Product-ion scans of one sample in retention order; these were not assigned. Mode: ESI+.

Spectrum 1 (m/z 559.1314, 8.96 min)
│ Mass │ int │
│ 559.1317 │ 100 │
│ 358.0670 │ 4 │
│ 357.0688 │ 14 │
│ 301.0598 │ 8 │
│ 299.0610 │ 4 │
│ 287.0064 │ 5 │
│ 227.0423 │ 4 │
│ 225.0592 │ 6 │
│ 224.0615 │ 4 │
│ 223.0641 │ 6 │

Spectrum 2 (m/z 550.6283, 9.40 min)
│ Mass │ int │
│ 550.6318 │ 100 │
│ 547.4919 │ 7 │
│ 529.4852 │ 5 │

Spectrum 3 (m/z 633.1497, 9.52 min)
│ Mass │ int │
│ 633.1505 │ 100 │
│ 357.0690 │ 17 │
│ 356.0740 │ 7 │
│ 355.0707 │ 7 │
│ 301.0610 │ 6 │
│ 299.0618 │ 6 │
│ 287.0071 │ 6 │
│ 285.0090 │ 4 │
│ 225.0613 │ 6 │
│ 223.0636 │ 8 │

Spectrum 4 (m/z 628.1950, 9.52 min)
│ Mass │ int │
│ 371.0995 │ 22 │
│ 359.0298 │ 20 │
│ 357.0674 │ 17 │
│ 356.0710 │ 37 │
│ 355.0706 │ 100 │
│ 300.0631 │ 11 │
│ 299.0623 │ 38 │
│ 285.0096 │ 30 │
│ 225.0431 │ 22 │
│ 223.0627 │ 51 │

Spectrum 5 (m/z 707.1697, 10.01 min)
│ Mass │ int │
│ 707.1695 │ 100 │
│ 431.0897 │ 4 │
│ 360.0304 │ 3 │
│ 358.0666 │ 3 │
│ 357.0685 │ 13 │
│ 356.0705 │ 7 │
│ 355.0728 │ 9 │
│ 299.0625 │ 4 │
│ 225.0620 │ 3 │
│ 223.0643 │ 6 │

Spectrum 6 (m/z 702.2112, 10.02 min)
│ Mass │ int │
│ 577.5197 │ 19 │
│ 575.5066 │ 37 │
│ 429.0893 │ 24 │
│ 359.0290 │ 45 │
│ 356.0695 │ 41 │
│ 355.0705 │ 100 │
│ 299.0639 │ 35 │
│ 285.0097 │ 26 │
│ 281.0512 │ 26 │
│ 223.0638 │ 51 │

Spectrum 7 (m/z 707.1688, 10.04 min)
│ Mass │ int │
│ 707.1680 │ 100 │
│ 578.5215 │ 10 │
│ 577.5157 │ 13 │
│ 359.0259 │ 7 │
│ 357.0620 │ 11 │
│ 356.0657 │ 5 │
│ 301.0587 │ 7 │
│ 300.0638 │ 4 │
│ 299.0652 │ 5 │
│ 223.0641 │ 9 │

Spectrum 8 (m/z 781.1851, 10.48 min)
│ Mass │ int │
│ 781.1885 │ 100 │
│ 373.0975 │ 6 │
│ 359.0270 │ 5 │
│ 358.0681 │ 5 │
│ 357.0665 │ 11 │
│ 356.0737 │ 8 │
│ 355.0695 │ 12 │
│ 300.0666 │ 5 │
│ 299.0635 │ 5 │
│ 223.0622 │ 5 │

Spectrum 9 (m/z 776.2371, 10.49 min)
│ Mass │ int │
│ 429.0882 │ 28 │
│ 371.1024 │ 42 │
│ 359.0305 │ 34 │
│ 357.0680 │ 31 │
│ 356.0716 │ 40 │
│ 355.0699 │ 100 │
│ 299.0629 │ 40 │
│ 285.0114 │ 22 │
│ 281.0508 │ 16 │
│ 223.0639 │ 39 │

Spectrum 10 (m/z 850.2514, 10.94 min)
│ Mass │ int │
│ 429.0898 │ 22 │
│ 371.1010 │ 38 │
│ 359.0292 │ 34 │
│ 357.0693 │ 24 │
│ 356.0714 │ 33 │
│ 355.0706 │ 100 │
│ 299.0623 │ 34 │
│ 285.0090 │ 16 │
│ 281.0504 │ 13 │
│ 223.0641 │ 28 │

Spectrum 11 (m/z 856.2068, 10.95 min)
│ Mass │ int │
│ 856.2098 │ 100 │
│ 853.7298 │ 17 │
│ 431.0876 │ 12 │
│ 359.0306 │ 11 │
│ 358.0675 │ 11 │
│ 357.0675 │ 34 │
│ 356.0703 │ 26 │
│ 355.0690 │ 25 │
│ 300.0640 │ 10 │
│ 299.0638 │ 11 │

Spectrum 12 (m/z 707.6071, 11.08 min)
│ Mass │ int │
│ 707.6061 │ 100 │
│ 705.5918 │ 3 │
│ 578.5336 │ 1 │

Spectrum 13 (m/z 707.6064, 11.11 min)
│ Mass │ int │
│ 707.6049 │ 100 │
│ 705.5898 │ 21 │
│ 578.5096 │ 4 │

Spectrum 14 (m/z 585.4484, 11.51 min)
│ Mass │ int │
│ 585.4490 │ 100 │
│ 529.3835 │ 5 │
│ 283.2607 │ 3 │

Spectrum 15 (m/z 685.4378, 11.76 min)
│ Mass │ int │
│ 685.6047 │ 1 │
│ 685.4365 │ 100 │

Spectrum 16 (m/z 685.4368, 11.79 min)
│ Mass │ int │
│ 685.4366 │ 100 │

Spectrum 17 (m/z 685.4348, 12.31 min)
│ Mass │ int │
│ 685.4376 │ 100 │
│ 683.4360 │ 3 │

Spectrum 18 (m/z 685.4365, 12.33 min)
│ Mass │ int │
│ 685.4371 │ 100 │
│ 683.4236 │ 3 │

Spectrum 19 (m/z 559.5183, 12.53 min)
│ Mass │ int │
│ 559.5181 │ 100 │
│ 173.9856 │ 3 │

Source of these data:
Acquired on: maXis
Study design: Untargeted LC-MS/MS profiling of many fruit, vegetable and mixed food items from the Global FoodOmics project, each extracted with ethanol. The design is a catalogue of different foods, with blanks and standard mixes.
Method: C18 UHPLC, positive mode, maXis Impact
Run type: blank
Study: GFOP - Food - plate26 fruit/veg mixed
